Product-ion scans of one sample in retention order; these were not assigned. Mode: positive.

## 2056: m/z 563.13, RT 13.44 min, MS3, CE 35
strong (>30%): 268.8716

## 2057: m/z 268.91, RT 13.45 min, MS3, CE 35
strong (>30%): 136.8741

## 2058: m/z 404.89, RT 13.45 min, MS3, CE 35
strong (>30%): 136.9789 338.5311 400.4545

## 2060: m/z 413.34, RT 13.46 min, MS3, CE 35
strong (>30%): 238.2204 257.9151 385.5052 395.4117
medium (5-30%): 221.5814 224.4325 381.1099

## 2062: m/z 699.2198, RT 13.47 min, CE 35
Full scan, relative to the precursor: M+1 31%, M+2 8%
strong (>30%): 430.9849
medium (5-30%): 563.1909
weak (<5%): 268.9803 569.5745 636.6600 680.3630

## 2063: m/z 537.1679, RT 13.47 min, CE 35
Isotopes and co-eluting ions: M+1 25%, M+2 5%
strong (>30%): 268.9207
medium (5-30%): 401.0110
weak (<5%): 404.8464

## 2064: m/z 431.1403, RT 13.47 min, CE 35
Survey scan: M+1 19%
strong (>30%): 137.0040
medium (5-30%): 346.3985 412.0103 413.2309
weak (<5%): 246.1293 301.2088 372.7949 394.7649 422.3295

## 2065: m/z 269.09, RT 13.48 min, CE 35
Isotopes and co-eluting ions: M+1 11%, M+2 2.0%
strong (>30%): 136.9787
weak (<5%): 251.1585

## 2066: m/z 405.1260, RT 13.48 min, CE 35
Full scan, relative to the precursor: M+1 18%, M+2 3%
strong (>30%): 269.0233
medium (5-30%): 137.0007 386.8248
weak (<5%): 358.4015

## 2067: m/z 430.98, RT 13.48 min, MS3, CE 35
strong (>30%): 136.9230 269.1694
medium (5-30%): 308.6429
weak (<5%): 139.2576 299.2110 353.2757

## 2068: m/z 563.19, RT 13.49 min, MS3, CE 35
strong (>30%): 378.1962 430.7300

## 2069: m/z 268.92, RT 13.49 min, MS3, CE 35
strong (>30%): 136.9621

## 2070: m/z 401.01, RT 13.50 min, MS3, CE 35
strong (>30%): 136.9534 268.9817

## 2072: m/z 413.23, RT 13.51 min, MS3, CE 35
strong (>30%): 342.2007
medium (5-30%): 265.7865 279.0210 297.2093 385.2967 395.4445

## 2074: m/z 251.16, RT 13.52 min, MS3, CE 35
strong (>30%): 223.1785 234.1171
medium (5-30%): 109.6643 136.0959 165.9404 178.1657 215.0957 222.3319
weak (<5%): 137.9465

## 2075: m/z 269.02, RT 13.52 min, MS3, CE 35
strong (>30%): 137.1278 181.8916

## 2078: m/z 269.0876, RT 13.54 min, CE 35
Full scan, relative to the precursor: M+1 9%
strong (>30%): 136.9990
medium (5-30%): 251.0939
weak (<5%): 182.0713 223.1761

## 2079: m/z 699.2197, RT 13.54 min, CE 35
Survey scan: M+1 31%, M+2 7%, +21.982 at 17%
strong (>30%): 431.0511
medium (5-30%): 569.3291 681.1523
weak (<5%): 299.1190 455.9570 543.4865 584.9472 585.5483 663.4860 680.2471

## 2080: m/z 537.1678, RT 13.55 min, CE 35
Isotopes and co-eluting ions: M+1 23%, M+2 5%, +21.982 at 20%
strong (>30%): 268.9806
weak (<5%): 400.9917 510.3747

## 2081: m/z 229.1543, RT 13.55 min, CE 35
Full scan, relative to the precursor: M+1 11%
strong (>30%): 142.0482
medium (5-30%): 69.9489 124.0257 169.9838

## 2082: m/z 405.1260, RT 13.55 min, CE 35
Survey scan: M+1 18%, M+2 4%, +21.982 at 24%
strong (>30%): 387.3504
medium (5-30%): 233.1324 268.0070 269.0272 274.9996 289.2761 352.2519 375.9008 389.9991 395.8684

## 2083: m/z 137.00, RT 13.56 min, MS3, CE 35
strong (>30%): 93.8698

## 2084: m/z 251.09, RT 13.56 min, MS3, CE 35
strong (>30%): 166.0116 223.1983
medium (5-30%): 136.0631 191.1213 206.1135 207.0604 221.9974 234.2800
weak (<5%): 137.3871 209.3528

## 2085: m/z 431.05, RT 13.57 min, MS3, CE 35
strong (>30%): 137.0269

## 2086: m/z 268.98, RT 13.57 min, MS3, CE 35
strong (>30%): 136.9963

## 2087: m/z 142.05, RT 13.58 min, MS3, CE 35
strong (>30%): 69.8981 114.0530
medium (5-30%): 95.9698 112.9819

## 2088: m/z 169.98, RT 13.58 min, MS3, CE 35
strong (>30%): 124.0395 142.0238
weak (<5%): 113.7091

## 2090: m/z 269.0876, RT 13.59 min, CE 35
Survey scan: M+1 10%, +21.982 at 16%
strong (>30%): 136.9913
medium (5-30%): 251.1590
weak (<5%): 182.0466 223.1301

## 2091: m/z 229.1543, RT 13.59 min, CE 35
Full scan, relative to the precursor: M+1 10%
strong (>30%): 141.9895
medium (5-30%): 69.9947 123.9713 169.9404
weak (<5%): 113.9862

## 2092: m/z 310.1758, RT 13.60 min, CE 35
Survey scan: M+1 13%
strong (>30%): 194.9568 213.0818
medium (5-30%): 116.0280 125.9585
weak (<5%): 97.9865 167.0677 180.9167 292.2042

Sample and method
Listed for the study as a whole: food metagenome, blank sample
MS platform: LTQ-FT (Thermo Fisher Scientific)
Sample: organism: food metagenome; food: Pork sausage Vienna
Dataset: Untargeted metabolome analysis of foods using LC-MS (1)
